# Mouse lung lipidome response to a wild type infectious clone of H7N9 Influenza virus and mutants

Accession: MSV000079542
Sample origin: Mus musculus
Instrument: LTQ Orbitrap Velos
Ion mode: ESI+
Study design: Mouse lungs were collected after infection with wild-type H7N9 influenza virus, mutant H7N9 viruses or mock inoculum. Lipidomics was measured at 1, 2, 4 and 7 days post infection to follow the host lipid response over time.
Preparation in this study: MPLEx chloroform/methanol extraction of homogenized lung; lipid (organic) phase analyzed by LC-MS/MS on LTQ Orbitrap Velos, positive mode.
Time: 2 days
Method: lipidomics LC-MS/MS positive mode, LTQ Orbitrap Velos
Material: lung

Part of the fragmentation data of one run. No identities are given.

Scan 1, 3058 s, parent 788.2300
strong (>30%): 184.0722 647.4967
medium (5-30%): 120.9655 164.0074 185.0758 186.0766 625.5154 745.4728
weak (<5%): 124.9993 187.0796

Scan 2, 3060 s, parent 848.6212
strong (>30%): 788.6912 789.5889 830.6888
medium (5-30%): 184.0974 476.4016 478.4404 566.3430 605.7074 663.6968 790.7656

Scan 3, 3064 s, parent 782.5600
strong (>30%): 184.0371 722.5570
medium (5-30%): 598.5671 723.5269
weak (<5%): 496.4459 526.4681 599.6027 641.6823 721.6880

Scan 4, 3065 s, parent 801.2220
strong (>30%): 183.9702 742.6110 782.6644 783.6957
medium (5-30%): 414.2968 415.3122 659.6228 660.6300 741.5264 743.5868

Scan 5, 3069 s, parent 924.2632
strong (>30%): 355.0500 429.1624 888.6508 889.2715
medium (5-30%): 285.9799 341.1263 445.3139 519.3002 905.9064 906.7322

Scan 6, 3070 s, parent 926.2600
strong (>30%): 891.3997
medium (5-30%): 355.1117 356.1516 357.1357 429.0794 430.1221 446.2195 889.1498 890.7084 908.2313

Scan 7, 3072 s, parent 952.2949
strong (>30%): 355.1207 429.0248 889.2032
medium (5-30%): 267.0574 281.1283 341.0330 371.2133 445.1272 593.3372 651.2770

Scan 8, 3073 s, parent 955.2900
strong (>30%): 355.1126 356.1032 429.0490 430.2172 431.2105 892.1130
medium (5-30%): 340.9913 357.1341 432.1418 446.0577

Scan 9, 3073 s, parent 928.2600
strong (>30%): 893.2865
medium (5-30%): 353.1443 357.0838 371.1331 429.1655 430.2208 431.1956 432.2394 586.6580 892.4847

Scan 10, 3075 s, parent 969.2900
strong (>30%): 745.3708 951.7755
medium (5-30%): 585.6577 607.6102 682.6580 747.6351 784.6571 806.1122 843.8291 859.1639

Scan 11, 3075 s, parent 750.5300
strong (>30%): 364.2713 365.2640 366.2524 386.2687 387.2639 732.5889
medium (5-30%): 385.2710
weak (<5%): 267.2882 609.5548 731.6415

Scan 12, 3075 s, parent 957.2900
strong (>30%): 355.1191 356.1374 357.1196 373.0753 429.1431 431.1652 431.9340 893.6644 894.3444 940.7477

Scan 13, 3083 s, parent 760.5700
strong (>30%): 184.0382
medium (5-30%): 185.0113 186.0222
weak (<5%): 355.1833 371.1189 497.3512 503.0784

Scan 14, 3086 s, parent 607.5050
strong (>30%): 279.2171 551.3702
medium (5-30%): 495.2851 589.5316 590.4948
weak (<5%): 261.2106 265.1694 279.9521 291.2159 309.1272

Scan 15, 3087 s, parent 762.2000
strong (>30%): 184.0723
medium (5-30%): 185.0760 186.0767
weak (<5%): 124.9995 187.0798 223.0622 355.0682 356.0664 357.0669 621.4825

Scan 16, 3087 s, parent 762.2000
strong (>30%): 184.0209 185.0850 355.0323 357.0392 371.0451 372.1103 373.0757
medium (5-30%): 186.0226 356.0496 719.4739

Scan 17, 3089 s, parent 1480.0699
strong (>30%): 720.6617 721.6292 722.6815 758.6557 759.7510 760.7554
medium (5-30%): 735.7809 773.7437 774.7939 1421.2670

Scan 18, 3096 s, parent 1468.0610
strong (>30%): 184.0721
medium (5-30%): 185.0751 1079.9880 1099.3868 1243.9364 1298.2795
weak (<5%): 213.2065 246.8922 321.2884 1211.7994

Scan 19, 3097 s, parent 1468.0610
strong (>30%): 707.7080 721.7826 734.6635 735.6266 747.7891 748.7153
medium (5-30%): 733.7386 736.6871 762.6630 1409.1924

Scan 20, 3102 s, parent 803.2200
strong (>30%): 183.9597 382.2476 383.1224 661.5443 679.5530 743.5819 744.6718 745.7102 784.6445 785.7736

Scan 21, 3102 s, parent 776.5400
strong (>30%): 184.0722
medium (5-30%): 185.0760 385.2714 386.2750 387.2783
weak (<5%): 293.3014 390.2747 391.2775 392.2801 496.3366

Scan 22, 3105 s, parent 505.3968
strong (>30%): 460.2817 487.3585 488.4600
medium (5-30%): 281.0989 283.0241 407.1718 417.2693 445.4922 447.2889 459.3684

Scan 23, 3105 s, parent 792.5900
strong (>30%): 184.0336 651.5945
medium (5-30%): 185.0086 551.4001 612.6541
weak (<5%): 185.9972 550.4166 552.3879 607.6742 652.2805

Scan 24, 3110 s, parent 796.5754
strong (>30%): 753.5225
medium (5-30%): 183.9729 412.2483 655.5731 673.5798 737.5221
weak (<5%): 505.2691 754.6302 778.6039 796.5793

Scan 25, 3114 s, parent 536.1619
strong (>30%): 149.0442 281.0499 299.0604 415.0348
medium (5-30%): 167.0546 221.0832 223.0624 341.0163 344.9747 359.0269

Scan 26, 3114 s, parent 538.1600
strong (>30%): 149.0442 281.0499 283.0469 299.0604 300.0610 301.0575 417.0331
medium (5-30%): 151.0408 282.0501 346.9726

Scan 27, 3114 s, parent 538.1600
strong (>30%): 505.1364 521.1598
medium (5-30%): 281.0264 283.0237 520.5212
weak (<5%): 282.0229 504.3496 505.7497

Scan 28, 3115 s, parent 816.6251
strong (>30%): 183.9908 631.6249 758.6213
medium (5-30%): 550.3817 675.5944 756.5909 757.5758 798.7465
weak (<5%): 630.6996 732.6798

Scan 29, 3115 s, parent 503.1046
strong (>30%): 149.0441 281.0499 299.0603 344.9745
medium (5-30%): 167.0545 221.0829 326.9639 341.0163 359.0269 415.0349

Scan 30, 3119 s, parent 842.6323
strong (>30%): 657.6605 784.6768
medium (5-30%): 656.7440 701.6882 783.6766 824.6783
weak (<5%): 184.1153 305.9723 655.6836 782.7705

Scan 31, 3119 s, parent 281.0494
strong (>30%): 263.1792
medium (5-30%): 207.0509 221.1196 223.1320 235.1646 239.2106 245.2600 264.2382
weak (<5%): 139.0954 185.1762

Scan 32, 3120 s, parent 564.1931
strong (>30%): 346.2325 546.6337 547.4540
medium (5-30%): 137.1156 423.2842 445.2162 518.4224 519.3417 534.7404 545.6406

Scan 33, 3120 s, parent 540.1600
strong (>30%): 149.0440 151.0408 283.0468 285.0440 299.0598 301.0572 302.0581 303.0547 419.0304
medium (5-30%): 300.0606

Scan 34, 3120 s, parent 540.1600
strong (>30%): 507.1031 523.1537
medium (5-30%): 283.0009 284.0026 284.9956 522.3417
weak (<5%): 281.0314 282.0811 506.2098 524.0182

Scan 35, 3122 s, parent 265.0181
strong (>30%): 247.2381
medium (5-30%): 125.0277 135.0534 151.1349 205.1374 209.1158 223.1568 233.1782 237.2271 246.1256

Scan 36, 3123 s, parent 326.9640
strong (>30%): 326.9634
medium (5-30%): 98.9838
weak (<5%): 174.9910 296.9139 311.9403

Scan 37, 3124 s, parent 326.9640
strong (>30%): 251.0508
medium (5-30%): 174.9952 309.2307
weak (<5%): 197.0721 253.2143 281.3095 284.3221 285.2126 308.3781 310.1659

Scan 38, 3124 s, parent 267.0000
strong (>30%): 116.9662 162.0923 169.0856 263.1496

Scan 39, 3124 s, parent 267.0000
strong (>30%): 231.2849 249.1887
medium (5-30%): 123.1190 169.1563 185.1806 203.2092 211.1988 221.2011 239.2383 250.1301

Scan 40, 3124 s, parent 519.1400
strong (>30%): 149.0440 281.0496 299.0600 415.0338
medium (5-30%): 167.0545 221.0827 326.9643 341.0157 344.9742 359.0269

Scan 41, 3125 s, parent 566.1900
strong (>30%): 311.1873 503.5641 521.5436 547.5707 548.5686
medium (5-30%): 251.0616 378.2456 447.1798 450.4779 505.4009

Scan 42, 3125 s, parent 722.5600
strong (>30%): 184.0723
medium (5-30%): 185.0759 186.0767
weak (<5%): 124.9992 722.5588

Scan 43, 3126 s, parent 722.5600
strong (>30%): 184.0249 184.9828
medium (5-30%): 186.0305 362.2590 364.2490 598.5477 704.6519
weak (<5%): 359.3051 677.6230 705.5593

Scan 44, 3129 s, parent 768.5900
strong (>30%): 184.0455 709.5288
medium (5-30%): 185.0012 185.9839 527.4750 585.5333 627.5884
weak (<5%): 526.4217 528.3739 710.2831

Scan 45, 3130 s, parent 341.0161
strong (>30%): 281.3433 323.2945 325.1402 326.0775
medium (5-30%): 263.1132 267.3095 285.2927 295.2083 305.3304 322.3298

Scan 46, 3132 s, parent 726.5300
strong (>30%): 362.3410 364.3191 365.3114 366.2840 708.6447
medium (5-30%): 361.3365 363.3510
weak (<5%): 366.8880 585.5660 667.6522

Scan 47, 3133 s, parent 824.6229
strong (>30%): 183.9937 765.5907 766.6761 806.6925
medium (5-30%): 184.9509 639.6243 683.6633 742.7603 764.6024 807.5756

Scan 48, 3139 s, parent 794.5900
strong (>30%): 184.0046
medium (5-30%): 184.9623 735.5172
weak (<5%): 185.9613 527.3646 553.4463 611.6335 653.5675 734.6533

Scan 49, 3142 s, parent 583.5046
strong (>30%): 279.2406
medium (5-30%): 203.1258 269.1991 271.3276 277.3454 285.2594 287.2909 425.4597 509.6040 565.5646

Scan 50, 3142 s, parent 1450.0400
strong (>30%): 716.6080 734.6949
medium (5-30%): 692.4724 718.7356 730.7390 732.8607 734.0422 748.7803 758.7792 1391.2272

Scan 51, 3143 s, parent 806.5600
strong (>30%): 747.5604
medium (5-30%): 183.9748 623.5575 746.7393
weak (<5%): 665.6279 748.5259

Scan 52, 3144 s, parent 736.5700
strong (>30%): 184.0723
medium (5-30%): 185.0760 186.0767
weak (<5%): 124.9993

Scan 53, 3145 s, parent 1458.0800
strong (>30%): 692.6604 716.8174 742.7142 766.6722
medium (5-30%): 706.7542 722.6355 723.6531 781.8538 850.6382 1412.4214

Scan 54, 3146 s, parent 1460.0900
strong (>30%): 692.6517 693.6462 718.7956 767.7116 768.7272 1401.1749
medium (5-30%): 742.6434 782.7820 951.8652 1342.0872

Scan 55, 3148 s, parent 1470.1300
strong (>30%): 734.6283 735.6431 736.6161
medium (5-30%): 748.6251 749.6365 750.6533 1411.1422
weak (<5%): 917.6887 918.6746 919.7722

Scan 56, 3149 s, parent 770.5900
strong (>30%): 183.9911
medium (5-30%): 184.9801 186.0128 629.5269 710.5784 711.5994 727.5922
weak (<5%): 587.5881 642.1403 647.6128

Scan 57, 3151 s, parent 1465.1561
strong (>30%): 731.6289 734.5881 917.6770
medium (5-30%): 748.7158
weak (<5%): 713.7202 732.6526 735.2192 745.6743 837.7786 914.8209

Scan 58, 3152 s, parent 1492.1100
strong (>30%): 734.6710 758.6660
medium (5-30%): 748.7141 756.6360 757.6663 772.6756 917.7184 941.8083 1433.2404
weak (<5%): 698.6632

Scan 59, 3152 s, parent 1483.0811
strong (>30%): 718.6467 734.7528 736.6229 748.6434 749.6538 750.7001 766.7067 768.5897
medium (5-30%): 716.6619 747.6542

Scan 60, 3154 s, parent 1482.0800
strong (>30%): 734.7540 735.6974 736.6565 746.6659 747.6484 748.6317
medium (5-30%): 749.6110 760.7233 761.7095 1423.3668

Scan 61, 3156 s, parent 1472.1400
strong (>30%): 184.0723
medium (5-30%): 185.0760 186.0767
weak (<5%): 98.9838 124.9992 187.0800 198.0874 735.5696 736.5712 737.5731

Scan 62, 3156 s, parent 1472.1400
strong (>30%): 735.6417 736.6735 737.6444
medium (5-30%): 734.6432 738.6440 749.7374 750.6566 751.6525 919.8228 1413.2910

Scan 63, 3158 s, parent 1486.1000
strong (>30%): 718.7268 719.5986 734.6296 735.6138 751.6703 752.7343 768.8073 769.7299 1119.4656 1120.2700

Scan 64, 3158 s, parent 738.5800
strong (>30%): 184.0723 185.0760 186.0766
medium (5-30%): 187.0801
weak (<5%): 124.9992 127.0036 188.0805

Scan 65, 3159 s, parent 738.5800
strong (>30%): 184.0039 185.0323 186.0093
medium (5-30%): 187.0212 679.6166
weak (<5%): 188.0519 481.4867 498.4608 597.6381 695.6013

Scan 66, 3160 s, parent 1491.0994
strong (>30%): 146.9810 184.0720 573.4807 574.4844 697.4733 698.4758 756.5479 757.5485
medium (5-30%): 551.4984 552.5029

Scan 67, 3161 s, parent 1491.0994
strong (>30%): 756.6406 757.6321
medium (5-30%): 573.5094 574.5597 697.5695 698.5362 748.6376 749.7328
weak (<5%): 552.5801 758.5974

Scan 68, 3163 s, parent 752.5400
strong (>30%): 364.2788 365.2664 366.3314 388.3185 389.3454 390.3737 391.3048 392.2434 734.6351
medium (5-30%): 387.3147

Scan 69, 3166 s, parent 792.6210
strong (>30%): 184.0178 651.5795 734.6227
medium (5-30%): 607.6631 733.6414
weak (<5%): 526.4244 552.4686 652.3184 732.5704 774.6891

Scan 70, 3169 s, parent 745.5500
strong (>30%): 184.0222
medium (5-30%): 184.9744 478.4477 604.5980 686.5286
weak (<5%): 186.0645 562.6249 576.5688 602.5950 727.7745

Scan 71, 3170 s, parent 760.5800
strong (>30%): 184.0651
medium (5-30%): 185.0406 699.6283 700.5900 701.5769
weak (<5%): 186.0204 281.1041 496.5641 575.6188 576.6276

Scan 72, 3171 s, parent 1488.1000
strong (>30%): 754.7033 1120.8076 1121.4904
medium (5-30%): 551.9910 697.6561 734.7663 735.6895 753.9492 756.7269 757.7117

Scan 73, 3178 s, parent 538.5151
strong (>30%): 520.5200 521.1563
medium (5-30%): 505.0927
weak (<5%): 184.0206 281.1074 282.0167 282.9715 504.2635 506.2378 522.0961

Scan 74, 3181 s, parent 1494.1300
strong (>30%): 734.6381 760.6213
medium (5-30%): 735.6210 736.6064 748.7181 758.6100 759.6809 774.7480 917.7111 1435.1713

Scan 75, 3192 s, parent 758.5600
strong (>30%): 698.6122 699.5380
medium (5-30%): 184.0526 574.5865 575.5865 697.8103
weak (<5%): 552.6442 573.5754 700.3627

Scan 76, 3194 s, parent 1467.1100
strong (>30%): 732.6589 733.6416 734.6583 735.6359
medium (5-30%): 746.7384 747.6837 748.7010 749.7740 918.7428 1408.2351

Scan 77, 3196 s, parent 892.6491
strong (>30%): 707.6541 834.6843 874.7332
medium (5-30%): 456.3086 674.5552 734.7217 750.7721 756.6078 805.5759 833.7010

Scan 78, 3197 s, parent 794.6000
strong (>30%): 184.0407 653.6210
medium (5-30%): 651.5974 652.7042
weak (<5%): 654.4907 736.7158

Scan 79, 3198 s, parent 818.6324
strong (>30%): 184.0027 633.6317 677.6334 758.6248 759.5640 760.6595
medium (5-30%): 478.3738 479.4025 562.4109 800.7006

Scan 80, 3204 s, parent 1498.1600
strong (>30%): 734.6274 735.6403 736.6393 737.6433 760.6404 761.6641 762.6691 763.6582
medium (5-30%): 738.6790 764.5981

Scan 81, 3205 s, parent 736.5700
strong (>30%): 184.0722
medium (5-30%): 185.0759 186.0766
weak (<5%): 124.9992

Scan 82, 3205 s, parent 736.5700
strong (>30%): 184.0753
medium (5-30%): 185.0548 186.0301
weak (<5%): 498.4960

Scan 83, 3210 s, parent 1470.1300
strong (>30%): 734.6479 735.6725 736.6379
medium (5-30%): 748.7070 749.6558 750.6415 918.7355 919.7914 1411.2158
weak (<5%): 917.7845

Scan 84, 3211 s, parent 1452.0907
strong (>30%): 718.6283 734.6376
medium (5-30%): 692.7157 717.7603 732.7133 735.8359 748.6633 760.7675 917.7767 1393.1847

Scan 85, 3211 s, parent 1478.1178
strong (>30%): 734.6676 744.6969
medium (5-30%): 718.7643 748.6936 758.7205 760.6960 917.7615 1419.2166
weak (<5%): 735.7375 927.7532

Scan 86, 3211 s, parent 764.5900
strong (>30%): 184.0722 185.0759 186.0766
medium (5-30%): 124.9991 187.0800
weak (<5%): 98.9837 104.1064 127.0034 188.0810

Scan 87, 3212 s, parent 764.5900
strong (>30%): 183.9951 184.9943 185.9981
medium (5-30%): 187.0240 623.5579 705.6765 721.5719 746.7238
weak (<5%): 378.3110 379.3636

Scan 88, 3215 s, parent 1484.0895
strong (>30%): 734.6536 749.6735 750.6451
medium (5-30%): 735.6455 737.2939 748.7325 933.7883 1425.3361
weak (<5%): 478.4300 1466.4506

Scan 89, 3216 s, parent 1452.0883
strong (>30%): 719.6575 720.7245 734.6484
medium (5-30%): 718.7850 735.7076 736.7730 748.7145 750.7461 760.9019 1395.2349

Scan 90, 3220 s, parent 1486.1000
strong (>30%): 734.7113 735.7632 750.4377 751.6361 752.7369 1119.1104
medium (5-30%): 764.8324 934.8381 943.9961 1119.9261

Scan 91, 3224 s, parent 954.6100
strong (>30%): 370.1523 371.2061 744.5876 936.9636
medium (5-30%): 619.7896 627.6683 630.5735 840.2502 866.8369 894.7295

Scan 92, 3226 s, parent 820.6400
strong (>30%): 183.9811 651.6053 679.6472
medium (5-30%): 678.6609 749.6885 761.6420 762.6895
weak (<5%): 635.7161 748.7355 802.6624

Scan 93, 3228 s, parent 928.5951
strong (>30%): 782.6652 910.8073
medium (5-30%): 197.1674 346.1433 370.2526 378.2895 544.4698 873.8434 885.4579 911.9828

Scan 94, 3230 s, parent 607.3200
strong (>30%): 279.1130 280.1166 281.1190 607.3187
medium (5-30%): 223.0506 224.0541 297.1233 298.1271 344.0869 495.1942

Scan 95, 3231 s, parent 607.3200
strong (>30%): 241.0486 279.0947 280.0967 335.1746 336.1855 337.1740 494.2594 495.2411 550.3080 551.2802

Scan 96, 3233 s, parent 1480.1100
strong (>30%): 720.5989 734.6279 745.6794 746.6027 760.7162
medium (5-30%): 719.7168 735.6237 761.6639 774.7185 1421.1918

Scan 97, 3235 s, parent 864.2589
strong (>30%): 184.0721
medium (5-30%): 104.1063 185.0761 237.0785 285.0085 355.0679 359.0249
weak (<5%): 186.0765 281.0457 341.0164

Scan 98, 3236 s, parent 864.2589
strong (>30%): 355.0613 503.1125 815.1537
medium (5-30%): 281.0133 371.1570 429.0917 445.1418 577.2328 782.6893 829.2316

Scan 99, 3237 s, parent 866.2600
strong (>30%): 355.1176 356.0644 357.0818 817.1819
medium (5-30%): 429.0519 445.1742 447.1382 505.1641 815.9421 831.4348

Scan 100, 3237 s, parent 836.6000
strong (>30%): 184.0526
medium (5-30%): 185.0555 651.6259
weak (<5%): 186.0453 525.5503

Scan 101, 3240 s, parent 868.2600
strong (>30%): 356.1011 357.0601 819.0870 833.2557
medium (5-30%): 355.1174 358.1621 359.0859 373.1270 431.0853 447.1635

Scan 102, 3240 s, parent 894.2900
strong (>30%): 355.0739 356.0911 357.0623 504.2659 817.2524 831.1703
medium (5-30%): 429.1605 431.1648 505.2520 579.0027

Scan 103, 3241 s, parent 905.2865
strong (>30%): 355.1180 628.6360 698.8743 801.6219 816.9238 842.0682 844.3193 860.4845 886.7443 887.9863

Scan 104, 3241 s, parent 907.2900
strong (>30%): 430.1617 706.6790 722.7026 825.7465 888.8815 889.6721
medium (5-30%): 342.0696 607.6455 773.7041 862.4183

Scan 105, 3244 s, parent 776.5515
strong (>30%): 184.0458 364.2902 387.3600 390.3160 758.6665
medium (5-30%): 361.2937 388.3189 413.3709 416.3176 635.6365

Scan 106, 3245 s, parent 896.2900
strong (>30%): 355.1182 356.1137 357.0716 358.1144 819.2716
medium (5-30%): 431.2519 447.1370 449.1457 818.6243 833.3412

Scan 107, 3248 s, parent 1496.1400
strong (>30%): 734.6627 735.6718 736.6652 760.7007 761.6800 762.6624
medium (5-30%): 749.7169 775.6655 776.6832 1437.3691

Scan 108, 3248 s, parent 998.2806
strong (>30%): 429.1790 503.1745 963.2236
medium (5-30%): 281.0335 341.0915 355.1274 371.1687 445.2069
weak (<5%): 267.0332 325.0736

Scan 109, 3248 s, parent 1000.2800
strong (>30%): 429.0610 431.1203 965.1669
medium (5-30%): 341.0864 355.0797 357.0977 430.1678 503.2082 504.1892 505.2596

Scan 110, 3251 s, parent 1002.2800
strong (>30%): 431.1637 967.2863
medium (5-30%): 343.0287 357.1257 358.4221 429.2447 430.1772 433.2370 503.2608 505.2946

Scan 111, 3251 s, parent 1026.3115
strong (>30%): 355.0878 371.1351 429.1599 445.1722 503.1165 963.3400
medium (5-30%): 267.0336 281.0959 341.0299 519.2850

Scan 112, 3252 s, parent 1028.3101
strong (>30%): 281.1138 355.0131 356.0184 371.1534 429.0953 430.1526 431.1250 504.1702 505.1745 965.3542

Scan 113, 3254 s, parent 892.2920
strong (>30%): 355.0776 429.1681 815.1887
medium (5-30%): 281.0684 340.9960 371.1619 445.2263 503.1724 577.2538 829.3615

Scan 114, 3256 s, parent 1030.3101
strong (>30%): 281.0692 343.0798 356.1118 429.2791 430.3345 431.1404 503.3160 505.2258 967.4578
medium (5-30%): 355.0884

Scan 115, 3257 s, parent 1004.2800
strong (>30%): 969.2772
medium (5-30%): 283.1417 358.2692 373.1940 431.1781 433.1824 505.3370 506.4153 953.4011 967.5299

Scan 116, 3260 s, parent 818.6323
strong (>30%): 677.6174 760.6608
medium (5-30%): 184.0240 633.7832 800.8018
weak (<5%): 758.6234 759.6455 761.6100 775.6284 801.8905

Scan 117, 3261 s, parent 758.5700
strong (>30%): 184.0226 698.5522 699.5455
medium (5-30%): 574.5417 697.6396
weak (<5%): 185.0035 573.6273 575.6189 739.8082 740.6892

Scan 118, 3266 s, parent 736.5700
strong (>30%): 184.0723
medium (5-30%): 185.0760 186.0767
weak (<5%): 124.9991
